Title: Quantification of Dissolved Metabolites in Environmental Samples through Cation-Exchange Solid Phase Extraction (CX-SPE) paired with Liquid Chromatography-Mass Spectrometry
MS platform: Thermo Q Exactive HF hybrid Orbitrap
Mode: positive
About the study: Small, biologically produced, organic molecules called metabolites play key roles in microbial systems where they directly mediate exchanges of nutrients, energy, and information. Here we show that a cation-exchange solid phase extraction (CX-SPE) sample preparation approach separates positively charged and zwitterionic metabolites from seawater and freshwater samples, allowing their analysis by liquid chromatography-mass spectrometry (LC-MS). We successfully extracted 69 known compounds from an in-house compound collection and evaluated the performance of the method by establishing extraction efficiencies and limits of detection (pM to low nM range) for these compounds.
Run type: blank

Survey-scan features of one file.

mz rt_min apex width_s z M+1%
229.122 1.61 1.4e5 8 - -
263.164 1.61 1.3e5 14 - -
314.139 1.61 1.3e5 24 - -
303.123 1.61 1.3e5 17 - -
319.154 1.61 1.3e5 18 - -
277.180 1.61 1.3e5 10 - -
340.212 1.61 1.3e5 22 - -
352.212 1.61 1.2e5 21 - -
209.154 1.61 1.2e5 19 - -
279.159 1.61 1.1e5 15 - -
319.202 1.61 1.1e5 13 - -
366.228 1.61 1.0e5 15 - -
331.201 1.61 1.0e5 12 - -
106.053 1.61 1.0e5 506 - -
145.065 1.61 9.8e4 5 - -
318.134 1.61 9.0e4 10 - -
293.175 1.61 8.6e4 10 - -
105.034 1.61 8.5e4 12 - -
378.228 1.61 8.5e4 14 - -
328.212 1.61 8.3e4 8 - -
352.176 1.61 8.3e4 14 - -
279.179 1.61 7.7e4 7 - -
321.181 1.61 7.6e4 8 - -
295.097 1.61 6.8e4 9 - -
376.176 1.61 6.6e4 13 - -
348.181 1.62 1.6e5 29 - -
324.181 1.62 1.5e5 32 - -
365.207 1.62 1.5e5 66 - -
275.164 1.62 1.4e5 14 - -
254.212 1.62 1.4e5 14 - -
360.181 1.62 1.2e5 29 - -
267.102 1.62 1.2e5 8 - -
315.123 1.62 1.1e5 13 - -
317.175 1.62 1.1e5 12 - -
289.107 1.62 1.1e5 8 - -
289.180 1.62 1.1e5 8 - -
286.180 1.62 1.1e5 14 - -
251.128 1.62 1.0e5 8 - -
333.181 1.62 1.0e5 19 - -
338.232 1.62 1.0e5 16 - -
284.222 1.62 9.9e4 5 - -
241.123 1.62 9.4e4 10 - -
320.222 1.62 9.1e4 13 - -
245.154 1.62 8.9e4 8 - -
354.227 1.62 8.1e4 9 - -
64.017 1.62 7.4e4 86 - -
237.149 1.64 1.8e5 15 - -
346.165 1.64 1.6e5 26 - -
207.138 1.64 1.5e5 15 - -
251.070 1.64 1.5e5 6 - -
251.164 1.64 1.5e5 13 - -
193.123 1.64 1.4e5 21 - -
195.138 1.64 1.4e5 15 - -
272.165 1.64 1.4e5 13 - -
358.201 1.64 1.4e5 19 - -
282.113 1.64 1.3e5 5 - -
332.149 1.64 1.2e5 33 - -
265.144 1.64 1.1e5 9 - -
217.163 1.64 9.9e4 12 - -
322.238 1.64 8.3e4 9 - -
252.217 1.64 7.6e4 4 - -
286.144 1.65 1.7e5 24 - -
223.133 1.65 1.7e5 12 - -
163.075 1.65 1.5e5 14 - -
371.195 1.65 1.4e5 12 - -
223.111 1.65 1.4e5 8 - -
249.169 1.65 1.2e5 16 - -
348.127 1.65 1.1e5 10 - -
284.128 1.65 1.1e5 7 - -
224.186 1.65 1.1e5 6 - -
295.210 1.65 1.0e5 14 - -
206.126 1.65 8.9e4 6 - -
267.159 1.65 8.8e4 9 - -
306.134 1.65 8.7e4 16 - -
299.128 1.67 1.6e5 14 - -
243.102 1.67 1.3e5 21 - -
383.444 1.67 1.2e5 27 - -
286.201 1.67 1.1e5 14 - -
239.128 1.67 1.1e5 17 - -
227.212 1.67 9.0e4 126 - -
344.150 1.67 8.5e4 16 - -
193.134 1.67 8.3e4 98 - -
305.186 1.67 8.0e4 6 - -
84.064 1.67 7.8e4 87 - -
271.096 1.67 6.7e4 6 - -
203.147 1.68 1.3e5 9 - -
225.149 1.70 1.6e5 13 - -
149.060 1.70 1.4e5 9 - -
241.086 1.70 1.2e5 6 - -
235.152 1.70 1.1e5 18 - -
274.201 1.70 1.0e5 6 - -
319.166 1.70 7.9e4 10 - -
277.107 1.70 7.9e4 15 - -
232.170 1.72 1.7e5 14 - -
189.127 1.72 1.6e5 14 - -
380.174 1.72 1.6e5 11 - -
302.139 1.72 1.5e5 25 - -
151.112 1.72 1.5e5 17 - -
286.052 1.72 1.4e5 6 - -
101.097 1.72 1.4e5 5 - -
177.127 1.72 1.3e5 11 - -
307.165 1.72 1.2e5 13 - -
218.154 1.72 1.2e5 15 - -
236.120 1.72 1.2e5 6 - -
288.123 1.72 1.1e5 44 - -
285.112 1.72 1.1e5 21 - -
252.196 1.72 1.1e5 25 - -
349.212 1.72 1.1e5 23 - -
326.197 1.72 1.1e5 25 - -
363.227 1.72 1.1e5 19 - -
119.086 1.72 1.0e5 8 - -
259.097 1.72 8.6e4 29 - -
279.142 1.72 8.5e4 8 - -
227.147 1.72 8.5e4 6 - -
335.196 1.72 8.2e4 17 - -
211.096 1.72 8.1e4 5 - -
192.138 1.73 1.7e5 28 - -
272.128 1.73 1.3e5 25 - -
258.149 1.73 1.2e5 14 - -
193.086 1.73 1.2e5 12 - -
256.133 1.73 9.4e4 24 - -
66.035 1.73 8.1e4 8 - -
293.186 1.73 7.8e4 6 - -
207.018 1.75 7.8e4 31 - -
235.116 1.75 7.3e4 11 - -
197.117 1.76 1.7e5 13 - -
211.115 1.76 1.6e5 17 - -
279.170 1.76 1.3e5 16 - -
281.157 1.76 1.3e5 20 - -
223.116 1.76 1.2e5 21 - -
137.096 1.76 1.2e5 38 - -
253.126 1.76 1.1e5 13 - -
104.037 1.76 1.0e5 383 - -
225.112 1.76 1.0e5 7 - -
246.170 1.76 9.2e4 7 - -
572.103 1.76 8.6e4 6 - -
321.180 1.76 8.1e4 11 - -
201.091 1.76 8.1e4 18 - -
135.117 1.76 7.2e4 12 - -
179.107 1.78 1.7e5 26 - -
193.068 1.78 1.6e5 6 - -
201.131 1.78 1.2e5 17 - -
199.116 1.78 1.1e5 11 - -
295.133 1.78 1.1e5 10 - -
208.170 1.79 1.7e5 16 - -
216.139 1.79 1.4e5 14 - -
296.222 1.79 1.4e5 19 - -
195.157 1.79 1.3e5 11 - -
229.126 1.79 1.2e5 23 - -
237.131 1.79 1.1e5 19 - -
242.223 1.79 1.1e5 10 - -
169.068 1.79 1.1e5 6 - -
205.142 1.79 1.0e5 5 - -
267.142 1.81 1.6e5 16 - -
242.117 1.81 1.3e5 13 - -
247.097 1.82 1.6e5 21 - -
269.157 1.82 9.4e4 18 - -
490.188 1.82 9.2e4 7 - -
290.139 1.84 1.6e5 24 - -
111.081 1.84 1.4e5 15 - -
272.186 1.84 1.3e5 28 - -
117.091 1.84 1.0e5 12 - -
197.137 1.84 9.1e4 11 - -
460.270 1.84 8.8e4 24 - -
151.075 1.84 8.3e4 17 - -
222.185 1.84 8.0e4 9 - -
210.170 1.85 1.5e5 6 - -
291.210 1.85 1.4e5 14 - -
284.222 1.85 1.2e5 10 - -
110.097 1.85 1.1e5 30 - -
251.074 1.85 8.5e4 5 - -
125.096 1.85 8.3e4 13 - -
121.101 1.87 1.4e5 29 - -
289.194 1.87 1.4e5 11 - -
161.096 1.87 1.4e5 16 - -
300.113 1.87 1.3e5 5 - -
109.089 1.87 7.8e4 7 - -
358.165 1.87 6.5e4 7 - -
219.142 1.89 1.7e5 10 - -
326.233 1.89 1.4e5 26 - -
289.155 1.89 1.3e5 5 - -
258.206 1.89 1.1e5 13 - -
229.086 1.89 1.0e5 17 - -
97.065 1.89 1.0e5 31 - -
159.113 1.89 9.9e4 5 - -
265.155 1.89 9.7e4 9 - -
136.087 1.89 8.7e4 17 - -
195.124 1.89 8.5e4 4 - -
392.288 1.89 8.3e4 10 - -
394.234 1.89 8.2e4 24 - -
229.032 1.89 6.8e4 4 - -
181.068 1.90 1.7e5 9 - -
256.191 1.90 1.7e5 19 - -
226.191 1.90 1.4e5 10 - -
181.105 1.90 8.4e4 5 - -
67.042 1.90 7.4e4 130 - -
141.001 1.90 6.6e4 7 - -
175.076 1.92 1.3e5 23 - -
265.163 1.92 1.2e5 24 - -
253.163 1.92 1.1e5 33 - -
212.033 1.92 7.9e4 6 - -
314.196 1.92 7.5e4 18 - -
160.133 1.92 6.9e4 5 - -
124.112 1.92 6.9e4 19 - -
213.037 1.93 1.2e5 8 - -
113.091 1.93 6.6e4 6 - -
223.153 1.95 1.7e5 28 - -
328.233 1.95 1.5e5 8 - -
123.117 1.95 1.3e5 21 - -
275.179 1.95 9.1e4 8 - -
335.269 1.95 8.7e4 5 - -
413.988 1.95 7.9e4 18 - -
310.044 1.95 6.6e4 8 - -
221.081 1.95 6.4e4 7 - -
492.167 1.98 1.3e5 7 - -
335.197 1.98 9.2e4 10 - -
278.212 1.99 1.4e5 21 - -
348.134 1.99 1.3e5 5 - -
236.092 1.99 6.1e4 10 - -
209.129 1.99 5.7e4 5 - -
231.047 2.01 1.1e5 10 - -
215.110 2.01 1.0e5 16 - -
125.096 2.01 6.6e4 6 - -
192.160 2.01 6.4e4 5 - -
204.102 2.03 1.8e5 33 - -
271.097 2.03 1.5e5 17 - -
284.142 2.03 1.5e5 9 - -
154.050 2.03 1.4e5 7 - -
158.063 2.03 1.3e5 13 - -
261.116 2.03 1.2e5 6 - -
206.081 2.03 1.2e5 23 - -
456.074 2.03 1.1e5 8 - -
153.037 2.03 1.1e5 8 - -
248.186 2.03 9.6e4 7 - -
169.086 2.03 8.7e4 10 - -
148.112 2.03 6.4e4 11 - -
344.150 2.03 6.2e4 10 - -
274.108 2.03 5.4e4 6 - -
111.044 2.04 1.3e5 6 - -
381.238 2.04 8.3e4 14 - -
146.118 2.04 5.9e4 7 - -
405.053 2.04 5.3e4 7 - -
305.222 2.06 1.7e5 6 - -
105.045 2.06 1.3e5 4 - -
452.116 2.06 1.3e5 4 - -
64.017 2.06 1.1e5 21 - -
105.070 2.06 9.1e4 34 - -
334.111 2.06 7.8e4 6 - -
440.045 2.07 1.4e5 4 - -
203.110 2.07 1.4e5 8 - -
448.141 2.07 1.3e5 7 - -
291.136 2.07 8.6e4 5 - -
263.074 2.07 7.3e4 5 - -
257.081 2.07 6.7e4 4 - -
95.086 2.09 1.5e5 37 - -
281.222 2.09 1.2e5 4 - -
267.102 2.09 1.1e5 20 - -
295.165 2.09 9.2e4 15 - -
446.260 2.09 9.2e4 4 - -
107.073 2.09 7.8e4 5 - -
221.081 2.09 7.4e4 4 - -
203.070 2.09 6.8e4 12 - -
101.080 2.09 6.8e4 6 - -
168.069 2.09 6.7e4 17 - -
285.181 2.10 1.6e5 36 - -
107.086 2.10 1.6e5 17 - -
219.105 2.10 1.5e5 6 - -
298.155 2.10 1.4e5 4 - -
339.346 2.10 1.1e5 12 - -
93.070 2.10 1.0e5 12 - -
233.129 2.10 1.0e5 8 - -
243.150 2.10 8.7e4 319 - -
299.176 2.10 8.0e4 4 - -
398.182 2.10 8.0e4 5 - -
431.385 2.10 7.8e4 19 - -
277.157 2.10 7.8e4 5 - -
343.296 2.10 7.4e4 15 - -
195.158 2.10 7.2e4 7 - -
119.069 2.10 7.1e4 11 - -
112.113 2.10 7.0e4 6 - -
123.092 2.10 6.9e4 19 - -
290.269 2.10 5.8e4 12 - -
216.196 2.10 5.7e4 10 - -
184.145 2.12 1.8e5 4 - -
291.207 2.12 1.6e5 7 - -
245.081 2.12 1.2e5 8 - -
123.081 2.12 1.2e5 17 - -
84.081 2.12 1.2e5 8 - -
251.176 2.12 1.1e5 4 - -
277.191 2.12 6.2e4 6 - -
321.181 2.12 6.0e4 12 - -
312.217 2.13 1.6e5 39 - -
177.112 2.13 1.3e5 5 - -
135.067 2.13 1.2e5 6 - -
341.104 2.13 1.2e5 11 - -
134.097 2.13 9.4e4 19 - -
193.134 2.13 9.4e4 29 - -
271.152 2.13 8.8e4 6 - -
143.118 2.13 8.5e4 8 - -
190.050 2.13 8.2e4 443 - -
353.936 2.13 7.8e4 25 - -
256.202 2.13 7.1e4 8 - -
292.191 2.13 6.9e4 10 - -
396.395 2.13 6.6e4 12 - -
432.238 2.13 5.9e4 14 - -
415.211 2.13 5.8e4 8 - -
135.104 2.15 1.4e5 6 - -
89.060 2.15 1.2e5 4 - -
134.060 2.15 1.2e5 5 - -
346.249 2.15 1.1e5 11 - -
429.279 2.15 1.0e5 29 - -
274.202 2.15 8.1e4 4 - -
129.066 2.15 7.6e4 15 - -
442.274 2.15 6.0e4 6 - -
202.050 2.15 5.7e4 6 - -
93.045 2.15 5.6e4 14 - -
122.060 2.16 8.6e4 8 - -
163.087 2.16 7.3e4 6 - -
424.186 2.16 6.6e4 6 - -
397.974 2.16 6.2e4 5 - -
402.234 2.18 1.3e5 7 - -
225.112 2.18 8.1e4 8 - -
261.058 2.18 6.8e4 6 - -
160.097 2.18 4.8e4 5 - -
162.113 2.19 1.6e5 8 - -
221.059 2.19 1.6e5 4 - -
271.997 2.19 1.5e5 5 - -
161.071 2.19 1.3e5 10 - -
442.058 2.19 1.1e5 5 - -
155.118 2.19 7.6e4 9 - -
69.045 2.19 6.4e4 7 - -
132.102 2.21 1.2e5 11 - -
143.073 2.21 1.2e5 9 - -
184.097 2.21 1.1e5 16 - -
274.213 2.21 1.0e5 9 - -
227.176 2.22 1.5e5 7 - -
196.145 2.22 1.3e5 6 - -
300.217 2.22 1.1e5 7 - -
260.140 2.22 1.1e5 4 - -
192.066 2.22 1.1e5 9 - -
211.097 2.22 8.8e4 9 - -
280.064 2.22 8.0e4 4 - -
296.128 2.24 1.6e5 7 - -
120.081 2.24 1.6e5 11 - -
272.150 2.24 1.5e5 7 - -
222.076 2.24 1.3e5 5 - -
271.097 2.24 1.1e5 5 - -
258.170 2.24 1.1e5 46 - -
238.075 2.24 9.9e4 19 - -
299.162 2.24 9.6e4 5 - -
258.113 2.24 9.5e4 23 - -
169.086 2.24 7.5e4 4 - -
169.097 2.24 7.2e4 12 - -
378.191 2.24 6.0e4 7 - -
130.087 2.25 1.7e5 8 - -
226.108 2.25 1.7e5 9 - -
307.140 2.25 1.7e5 5 - -
250.107 2.25 1.6e5 7 - -
308.150 2.25 1.6e5 7 - -
182.081 2.25 1.6e5 7 - -
300.181 2.25 1.6e5 16 - -
244.155 2.25 1.5e5 12 - -
236.092 2.25 1.5e5 8 - -
140.034 2.25 1.5e5 5 - -
286.165 2.25 1.5e5 5 - -
253.155 2.25 1.4e5 5 - -
170.081 2.25 1.4e5 5 - -
237.124 2.25 1.4e5 7 - -
274.110 2.25 1.3e5 5 - -
106.066 2.25 1.3e5 7 - -
181.097 2.25 1.3e5 6 - -
173.071 2.25 1.3e5 4 - -
284.197 2.25 1.3e5 7 - -
248.092 2.25 1.3e5 5 - -
270.135 2.25 1.2e5 9 - -
137.071 2.25 1.2e5 9 - -
181.134 2.25 1.2e5 4 - -
139.087 2.25 1.2e5 6 - -
227.139 2.25 1.2e5 8 - -
248.165 2.25 1.2e5 5 - -
225.124 2.25 1.1e5 8 - -
267.134 2.25 1.1e5 8 - -
306.134 2.25 1.1e5 13 - -
249.124 2.25 1.1e5 21 - -
136.076 2.25 1.1e5 7 - -
195.113 2.25 1.1e5 6 - -
281.150 2.25 1.1e5 17 - -
258.181 2.25 1.1e5 7 - -
223.108 2.25 1.0e5 6 - -
150.055 2.25 1.0e5 7 - -
283.148 2.25 1.0e5 5 - -
179.082 2.25 1.0e5 5 - -
167.107 2.25 9.8e4 4 - -
292.118 2.25 9.6e4 7 - -
300.228 2.25 9.3e4 5 - -
279.134 2.25 9.1e4 5 - -
183.113 2.25 9.1e4 7 - -
326.160 2.25 8.9e4 5 - -
169.068 2.25 8.8e4 6 - -
193.086 2.25 8.8e4 5 - -
